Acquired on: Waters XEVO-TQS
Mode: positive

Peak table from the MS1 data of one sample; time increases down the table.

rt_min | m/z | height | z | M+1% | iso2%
3.11 | 204.735 | 1.7e6 | - | - | -
3.11 | 278.805 | 1.5e6 | - | - | -
3.11 | 144.555 | 1.5e6 | - | - | -
3.11 | 144.619 | 1.5e6 | - | - | -
3.16 | 596.247 | 1.9e6 | - | - | -
3.16 | 581.844 | 1.7e6 | - | - | -
3.16 | 334.179 | 1.6e6 | - | - | -
3.22 | 179.190 | 5.1e6 | - | - | -
3.22 | 179.254 | 4.1e6 | - | - | -
3.22 | 179.126 | 4.1e6 | - | - | -
3.22 | 581.460 | 2.0e6 | - | - | -
3.27 | 595.543 | 2.8e6 | - | - | -
3.32 | 344.998 | 5.4e6 | - | - | -
3.32 | 344.934 | 5.1e6 | - | - | -
3.32 | 345.318 | 3.5e6 | - | - | -
3.32 | 118.497 | 3.4e6 | - | - | -
3.32 | 595.286 | 2.9e6 | - | - | -
3.32 | 346.150 | 1.7e6 | - | - | -
3.32 | 118.817 | 1.5e6 | - | - | -
3.38 | 344.678 | 6.0e6 | - | - | -
3.38 | 345.062 | 5.2e6 | - | - | -
3.38 | 345.126 | 5.1e6 | - | - | -
3.38 | 344.614 | 4.2e6 | - | - | -
3.38 | 345.190 | 4.2e6 | - | - | -
3.38 | 119.073 | 3.0e6 | - | - | -
3.38 | 119.009 | 2.9e6 | - | - | -
3.38 | 119.265 | 2.4e6 | - | - | -
3.38 | 119.201 | 2.1e6 | - | - | -
3.38 | 119.137 | 1.5e6 | - | - | -
3.43 | 520.138 | 1.7e6 | - | - | -
3.43 | 358.890 | 1.0e6 | - | - | -
3.48 | 796.591 | 1.4e6 | - | - | -
3.53 | 552.784 | 1.3e6 | - | - | -
3.59 | 181.111 | 4.2e6 | - | - | -
3.59 | 595.222 | 1.9e6 | - | - | -
3.59 | 797.359 | 1.6e6 | - | - | -
3.59 | 596.887 | 1.5e6 | - | - | -
3.59 | 672.417 | 1.0e6 | - | - | -
3.64 | 581.652 | 2.5e6 | - | - | -
3.64 | 596.183 | 2.1e6 | - | - | -
3.64 | 157.935 | 2.0e6 | - | - | -
3.64 | 157.807 | 1.7e6 | - | - | -
3.64 | 158.255 | 1.7e6 | - | - | -
3.64 | 578.452 | 1.6e6 | - | - | -
3.64 | 596.311 | 1.6e6 | - | - | -
3.64 | 200.061 | 1.6e6 | - | - | -
3.64 | 581.396 | 1.5e6 | - | - | -
3.64 | 596.823 | 1.4e6 | - | - | -
3.64 | 162.225 | 1.2e6 | - | - | -
3.64 | 556.048 | 1.2e6 | - | - | -
3.69 | 140.009 | 5.9e6 | - | - | -
3.69 | 117.601 | 5.4e6 | - | - | -
3.69 | 140.265 | 5.0e6 | - | - | -
3.69 | 164.017 | 4.8e6 | - | - | -
3.69 | 164.081 | 4.5e6 | - | - | -
3.69 | 164.209 | 3.5e6 | - | - | -
3.69 | 595.478 | 3.3e6 | - | - | -
3.69 | 595.607 | 3.3e6 | - | - | -
3.69 | 595.927 | 3.1e6 | - | - | -
3.69 | 181.047 | 3.1e6 | - | - | -
3.69 | 595.735 | 2.9e6 | - | - | -
3.69 | 595.799 | 2.8e6 | - | - | -
3.69 | 596.055 | 2.5e6 | - | - | -
3.69 | 166.258 | 2.4e6 | - | - | -
3.69 | 199.869 | 2.1e6 | - | - | -
3.69 | 199.741 | 2.1e6 | - | - | -
3.69 | 581.781 | 2.1e6 | - | - | -
3.69 | 581.588 | 1.9e6 | - | - | -
3.69 | 178.614 | 1.7e6 | - | - | -
3.69 | 279.253 | 1.6e6 | - | - | -
3.69 | 581.524 | 1.5e6 | - | - | -
3.69 | 536.781 | 1.4e6 | - | - | -
3.69 | 157.615 | 1.4e6 | - | - | -
3.69 | 118.945 | 1.3e6 | - | - | -
3.69 | 596.759 | 1.2e6 | - | - | -
3.69 | 596.695 | 1.1e6 | - | - | -
3.69 | 596.951 | 1.1e6 | - | - | -
3.74 | 535.373 | 4.3e6 | - | - | -
3.74 | 595.415 | 2.8e6 | - | - | -
3.74 | 304.924 | 2.6e6 | - | - | -
3.74 | 596.119 | 2.5e6 | - | - | -
3.74 | 198.781 | 2.2e6 | - | - | -
3.74 | 333.795 | 1.9e6 | - | - | -
3.74 | 581.268 | 1.8e6 | - | - | -
3.74 | 161.649 | 1.8e6 | - | - | -
3.74 | 158.191 | 1.8e6 | - | - | -
3.74 | 554.320 | 1.5e6 | - | - | -
3.74 | 205.119 | 9.8e5 | - | - | -
3.80 | 179.318 | 2.1e6 | - | - | -
3.80 | 162.097 | 1.9e6 | - | - | -
3.80 | 119.265 | 1.9e6 | - | - | -
3.80 | 361.386 | 1.5e6 | - | - | -
3.85 | 123.747 | 2.0e6 | - | - | -
3.96 | 796.335 | 1.1e6 | - | - | -
3.96 | 564.242 | 9.0e5 | - | - | -
4.01 | 179.062 | 5.2e6 | - | - | -
4.01 | 358.697 | 2.3e6 | - | - | -
4.01 | 144.747 | 2.2e6 | - | - | -
4.01 | 178.550 | 1.6e6 | - | - | -
4.01 | 334.307 | 1.5e6 | - | - | -
